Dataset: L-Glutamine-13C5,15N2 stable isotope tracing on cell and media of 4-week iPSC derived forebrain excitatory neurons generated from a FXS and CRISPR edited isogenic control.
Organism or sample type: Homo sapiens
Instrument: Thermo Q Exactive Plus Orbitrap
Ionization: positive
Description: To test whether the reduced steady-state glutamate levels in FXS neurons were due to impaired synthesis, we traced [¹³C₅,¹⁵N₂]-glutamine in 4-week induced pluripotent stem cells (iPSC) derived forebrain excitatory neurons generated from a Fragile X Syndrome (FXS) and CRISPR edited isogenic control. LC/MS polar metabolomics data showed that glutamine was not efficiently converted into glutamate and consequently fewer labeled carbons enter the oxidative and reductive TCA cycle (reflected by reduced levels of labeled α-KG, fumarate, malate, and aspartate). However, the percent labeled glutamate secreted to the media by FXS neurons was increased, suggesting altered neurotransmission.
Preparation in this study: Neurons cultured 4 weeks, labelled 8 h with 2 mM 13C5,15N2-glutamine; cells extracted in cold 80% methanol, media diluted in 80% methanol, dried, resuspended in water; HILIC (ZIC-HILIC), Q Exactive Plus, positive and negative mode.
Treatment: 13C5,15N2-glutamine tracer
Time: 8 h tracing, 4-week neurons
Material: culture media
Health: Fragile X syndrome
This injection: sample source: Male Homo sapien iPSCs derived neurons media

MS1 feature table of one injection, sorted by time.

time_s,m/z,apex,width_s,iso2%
611,217.082,9.0e4,9,-
611,363.151,8.9e4,11,-
611,433.108,7.7e4,9,-
611,223.071,7.4e4,7,-
611,322.125,7.3e4,9,-
611,108.045,7.2e4,17,-
611,154.050,7.0e4,16,-
611,87.538,6.7e4,14,-
611,143.118,6.5e4,11,-
611,128.144,5.9e4,123,-
611,186.197,4.6e4,29,-
612,263.087,9.3e5,11,-
612,310.115,8.5e5,14,-
612,618.199,6.7e5,16,-
612,355.173,5.6e5,14,-
612,241.082,4.9e5,14,-
612,153.077,4.6e5,16,-
612,618.324,4.4e5,19,-
612,706.512,4.0e5,19,-
612,353.166,3.5e5,17,-
612,617.698,3.5e5,11,-
612,356.169,2.7e5,19,-
612,609.189,2.6e5,11,-
612,309.104,2.1e5,14,-
612,190.107,1.9e5,192,-
612,404.203,1.8e5,14,-
612,431.102,1.8e5,14,-
612,136.040,1.6e5,13,-
612,636.187,1.4e5,9,-
612,653.152,1.4e5,10,-
612,475.203,1.3e5,10,-
612,70.130,1.3e5,9,-
612,195.077,1.2e5,16,-
612,76.274,1.2e5,14,-
612,393.709,1.1e5,14,-
612,333.094,1.1e5,13,-
612,637.184,1.1e5,10,-
612,152.068,1.0e5,13,-
612,647.144,9.8e4,7,-
612,157.061,9.0e4,16,-
612,442.147,8.4e4,9,-
612,103.087,8.0e4,335,-
612,228.050,7.8e4,13,-
612,228.171,6.8e4,26,-
612,221.150,6.7e4,19,-
612,85.040,6.6e4,81,-
612,285.050,6.2e4,9,-
612,141.077,5.7e4,69,-
613,332.097,1.8e5,14,-
613,277.103,1.4e5,11,-
613,148.054,1.3e5,10,-
613,538.167,6.1e4,10,-
613,198.128,6.0e4,89,-
615,705.796,2.6e5,13,-
615,447.039,1.9e5,19,-
615,366.150,1.7e5,11,-
615,681.212,1.0e5,26,-
615,117.066,9.3e4,242,-
615,823.259,9.0e4,17,-
615,212.212,7.6e4,101,-
615,97.085,7.3e4,207,-
615,425.044,6.9e4,10,-
615,165.077,6.5e4,134,-
615,106.053,6.2e4,24,-
615,189.113,5.4e4,14,-
615,536.165,5.1e4,11,-
615,201.160,4.6e4,9,-
616,136.087,3.5e5,157,-
616,349.062,2.0e5,17,-
616,148.087,1.6e5,127,-
616,824.095,1.5e5,10,-
616,168.077,1.1e5,82,-
616,123.067,1.1e5,131,-
616,236.164,7.1e4,221,-
616,243.074,5.6e4,9,-
616,205.109,5.4e4,27,-
616,172.112,4.2e4,10,-
618,681.067,1.5e5,9,-
618,115.051,6.5e4,128,-
618,177.113,6.4e4,143,-
619,708.511,1.5e5,17,-
619,182.093,8.7e4,81,-
619,103.076,5.3e4,39,-
619,259.957,5.0e4,14,-
621,98.072,6.7e5,111,-
621,134.045,1.9e5,13,-
621,163.098,1.8e5,156,-
621,313.064,1.6e5,11,-
621,484.277,1.1e5,16,-
621,137.107,6.7e4,46,-
621,173.092,5.1e4,23,-
621,166.123,4.7e4,32,-
621,203.184,3.8e4,7,-
622,336.140,5.1e5,12,-
622,291.082,4.0e5,10,-
622,249.072,8.7e4,9,-
622,746.098,6.3e4,9,-
622,182.081,6.2e4,16,-
622,178.086,4.9e4,20,-
622,164.107,4.8e4,7,-
622,135.081,4.5e4,12,-
624,73.077,4.1e5,153,-
624,214.960,1.9e5,10,-
624,87.056,1.3e5,153,-
624,278.910,1.0e5,17,-
624,98.080,5.4e4,87,-
624,184.133,4.8e4,26,-
624,184.108,4.1e4,9,-
625,191.093,7.0e4,92,-
625,195.088,6.1e4,112,-
625,192.978,5.6e4,10,-
625,382.866,5.6e4,13,-
625,414.884,4.9e4,16,-
625,275.934,4.5e4,14,-
626,323.145,2.9e5,27,-
626,262.907,2.1e5,19,-
626,183.975,1.6e5,22,-
626,380.858,1.3e5,19,-
626,150.103,9.8e4,127,-
626,358.876,8.5e4,14,-
626,164.093,7.9e4,115,-
626,158.922,6.7e4,16,-
626,362.063,6.2e4,6,-
626,162.103,6.0e4,22,-
626,175.144,5.8e4,24,-
626,142.061,5.6e4,16,-
626,297.916,5.2e4,10,-
628,142.948,4.8e5,22,-
628,340.081,2.2e5,13,-
628,134.071,1.1e5,184,-
628,379.916,9.8e4,23,-
628,127.062,5.9e4,37,-
628,206.055,5.5e4,13,-
628,311.269,5.1e4,30,-
628,228.123,4.8e4,14,-
628,123.081,4.7e4,12,-
628,174.113,4.7e4,13,-
628,280.162,4.1e4,10,-
628,436.866,4.1e4,12,-
629,154.098,1.9e5,141,-
629,149.082,1.6e5,147,-
629,179.093,1.3e5,78,-
629,178.098,7.8e4,159,-
629,201.973,7.5e4,19,-
629,281.939,5.3e4,14,-
629,610.184,5.1e4,13,-
631,238.038,1.6e5,10,-
631,96.056,7.1e4,131,-
631,706.654,5.6e4,9,-
631,429.279,5.1e4,7,-
631,133.080,5.0e4,17,-
631,152.057,4.6e4,16,-
631,398.265,4.0e4,9,-
631,226.180,3.7e4,12,-
632,212.091,1.8e5,29,-
632,164.930,1.4e5,20,-
632,300.892,1.2e5,17,-
632,220.925,8.4e4,19,-
632,108.056,8.1e4,104,-
632,278.881,5.0e4,16,-
632,186.149,4.3e4,12,-
632,223.169,4.1e4,24,-
634,128.954,7.4e4,23,-
634,177.090,6.1e4,42,-
634,189.113,5.1e4,7,-
634,241.184,4.7e4,17,-
635,388.181,1.2e5,26,-
635,309.227,5.5e4,95,-
635,215.094,4.9e4,10,-
635,142.098,4.5e4,23,-
635,105.074,4.1e4,10,-
636,203.150,4.5e5,17,-
636,827.921,3.7e5,22,-
636,621.444,2.4e5,22,-
636,710.507,2.3e5,19,-
636,621.569,1.5e5,22,-
636,710.650,1.4e5,16,-
636,248.076,1.2e5,12,-
636,621.068,8.8e4,23,-
636,153.091,6.9e4,140,-
636,193.108,6.8e4,144,-
636,263.160,6.3e4,22,-
636,211.108,4.0e4,10,-
638,621.819,8.6e4,22,-
638,136.112,5.7e4,23,-
638,126.078,4.0e4,16,-
639,828.088,4.9e5,19,-
639,277.103,8.4e4,10,-
639,642.158,7.5e4,13,-
639,144.077,6.4e4,118,-
639,191.180,5.5e4,29,-
639,195.113,4.3e4,27,-
641,709.791,6.4e5,22,-
641,635.142,5.6e5,19,27
641,162.097,3.2e5,26,-
641,188.176,3.2e5,26,-
641,138.066,1.9e5,121,-
641,638.151,1.5e5,17,-
641,993.505,1.2e5,12,-
641,302.146,1.0e5,12,-
